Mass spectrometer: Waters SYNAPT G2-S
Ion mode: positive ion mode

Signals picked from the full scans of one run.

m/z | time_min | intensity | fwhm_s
260.8905 | 20.21 | 4.8e2 | 28
380.8295 | 20.21 | 4.5e2 | 41
376.8918 | 20.21 | 4.3e2 | 31
142.9493 | 20.21 | 3.6e2 | 40
290.8661 | 20.29 | 1.1e3 | 53
242.8763 | 20.29 | 1.1e3 | 112
332.8882 | 20.29 | 5.8e2 | 60
228.8936 | 20.29 | 5.0e2 | 51
407.8250 | 20.29 | 5.0e2 | 48
246.8934 | 20.29 | 4.7e2 | 129
270.8729 | 20.29 | 3.9e2 | 72
170.0964 | 20.29 | 3.8e2 | 96
132.9585 | 20.29 | 3.7e2 | 40
308.8907 | 20.29 | 3.2e2 | 23
442.8221 | 20.29 | 3.2e2 | 31
220.8646 | 20.35 | 9.6e2 | 84
294.8889 | 20.35 | 8.3e2 | 31
332.8439 | 20.35 | 5.9e2 | 36
342.8419 | 20.35 | 5.5e2 | 33
195.1207 | 20.35 | 5.4e2 | 25
182.9815 | 20.35 | 5.1e2 | 56
172.8616 | 20.35 | 4.9e2 | 148
440.8283 | 20.35 | 4.8e2 | 36
141.0723 | 20.35 | 4.3e2 | 44
348.8650 | 20.35 | 4.2e2 | 28
354.8251 | 20.35 | 3.4e2 | 41
318.7896 | 20.35 | 3.3e2 | 20
156.0775 | 20.35 | 3.0e2 | 33
200.9520 | 20.41 | 5.3e2 | 388
358.8457 | 20.41 | 5.3e2 | 28
338.9028 | 20.41 | 4.8e2 | 33
239.8876 | 20.41 | 4.8e2 | 97
234.9033 | 20.41 | 4.7e2 | 23
122.0599 | 20.41 | 4.4e2 | 36
219.9355 | 20.41 | 3.3e2 | 28
268.9189 | 20.41 | 3.3e2 | 68
312.8461 | 20.41 | 3.1e2 | 44
314.8705 | 20.41 | 3.1e2 | 40
270.9201 | 20.48 | 6.8e2 | 36
116.0291 | 20.48 | 6.4e2 | 20
